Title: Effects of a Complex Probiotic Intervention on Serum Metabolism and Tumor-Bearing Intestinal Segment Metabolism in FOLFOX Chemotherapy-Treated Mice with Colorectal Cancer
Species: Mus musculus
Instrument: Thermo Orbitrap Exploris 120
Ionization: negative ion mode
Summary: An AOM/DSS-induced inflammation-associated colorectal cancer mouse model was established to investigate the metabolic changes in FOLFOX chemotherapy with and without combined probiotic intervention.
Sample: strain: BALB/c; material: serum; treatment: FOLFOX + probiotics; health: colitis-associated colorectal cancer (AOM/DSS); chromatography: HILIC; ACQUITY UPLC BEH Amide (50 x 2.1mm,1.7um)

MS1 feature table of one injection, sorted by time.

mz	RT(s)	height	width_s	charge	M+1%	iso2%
177.040	273	2.0e4	25	-	-	-
141.016	274	9.8e5	24	-	-	-
768.327	274	9.2e5	5	2	75	-
545.565	274	1.9e5	6	3	89	-
779.318	274	7.3e4	4	2	82	-
259.022	274	6.3e4	11	-	-	-
868.409	274	6.2e4	4	2	66	-
511.882	274	6.0e4	4	3	67	-
859.812	274	3.9e4	4	2	97	-
381.008	274	3.5e4	32	-	-	-
851.825	274	3.5e4	4	2	91	-
85.370	274	3.4e4	4	-	-	-
181.014	274	3.1e4	32	-	-	-
284.971	274	2.7e4	13	-	-	-
85.426	274	2.5e4	4	-	-	-
171.066	274	2.2e4	46	-	-	-
387.025	274	2.1e4	43	-	-	-
790.808	274	2.1e4	4	-	-	-
796.322	275	1.6e5	4	2	84	-
787.316	275	9.8e4	6	2	76	-
155.035	275	3.2e4	46	-	-	-
881.879	275	2.3e4	4	-	-	-
463.011	275	2.1e4	35	-	-	-
196.994	276	1.2e5	60	-	-	-
899.877	276	6.1e4	3	2	71	-
254.014	276	3.3e4	55	-	-	-
907.893	276	2.7e4	4	2	90	-
99.008	276	2.6e4	43	-	-	-
182.031	276	2.3e4	39	-	-	-
202.026	276	2.2e4	12	-	-	-
382.976	276	1.9e4	16	-	-	-
133.014	276	1.1e6	24	1	5	-
101.024	276	5.3e5	13	1	6	-
896.901	276	2.8e5	5	2	95	-
103.040	276	2.0e5	48	-	-	-
117.019	276	1.5e5	15	-	-	-
195.050	276	1.1e5	49	-	-	-
145.014	276	8.5e4	41	-	-	-
846.378	276	5.8e4	4	2	67	-
597.599	276	4.0e4	4	-	-	-
968.024	276	2.6e4	5	-	-	-
223.019	276	2.5e4	73	-	-	-
826.301	276	2.2e4	3	-	-	-
1088.403	276	2.1e4	17	-	-	-
71.014	276	2.1e4	15	-	-	-
673.704	276	1.9e4	5	-	-	-
88.988	277	1.2e6	13	1	2	1
804.320	277	6.6e5	3	2	79	-
147.029	277	9.2e4	44	-	-	-
536.212	277	7.1e4	3	-	-	-
312.855	277	5.6e4	15	-	-	-
87.008	277	3.5e4	42	-	-	-
299.005	277	3.1e4	39	-	-	-
536.547	277	2.9e4	3	-	-	-
84.951	277	2.7e4	21	-	-	-
239.016	277	2.6e4	25	-	-	-
155.065	277	2.6e4	40	-	-	-
116.035	277	2.2e4	13	-	-	-
302.146	277	2.1e4	9	-	-	-
314.857	277	2.1e4	16	-	-	-
263.952	277	2.1e4	11	-	-	-
340.930	278	1.2e5	11	-	-	-
882.371	278	6.1e4	5	2	83	-
305.000	278	4.6e4	11	-	-	-
161.009	278	4.2e4	18	-	-	-
242.079	278	3.6e4	8	-	-	-
378.962	278	3.1e4	18	-	-	-
274.989	278	3.0e4	13	-	-	-
112.040	278	2.9e4	15	-	-	-
162.030	278	2.5e4	44	-	-	-
311.855	278	2.4e4	16	-	-	-
1088.272	278	2.1e4	5	-	-	-
178.983	279	3.7e4	12	-	-	-
168.042	279	1.9e4	5	-	-	-
274.140	279	4.8e4	10	-	-	-
967.356	279	2.6e4	17	-	-	-
205.035	280	3.4e4	22	-	-	-
1088.525	280	3.2e4	8	-	-	-
170.991	281	2.1e4	33	-	-	-
1088.649	282	4.1e4	13	-	-	-
418.907	282	3.8e4	15	-	-	-
341.929	282	2.2e4	13	-	-	-
203.022	282	2.0e4	45	-	-	-
116.928	283	1.1e5	19	-	-	-
163.024	283	3.3e4	29	-	-	-
967.467	283	2.5e4	13	-	-	-
967.688	283	4.2e4	25	-	-	-
1088.776	283	3.5e4	9	2	71	-
960.967	284	4.8e4	5	2	75	-
967.578	284	3.0e4	16	-	-	-
1088.901	285	2.9e4	16	-	-	-
368.058	285	2.3e4	16	-	-	-
239.039	286	1.1e5	40	-	-	-
425.080	286	5.5e4	20	1	17	-
236.064	286	3.2e4	28	-	-	-
1089.027	286	3.0e4	19	-	-	-
967.800	286	4.0e4	5	-	-	-
870.720	287	2.7e4	9	-	-	-
611.143	288	3.6e4	19	-	-	-
216.059	289	5.8e4	11	-	-	-
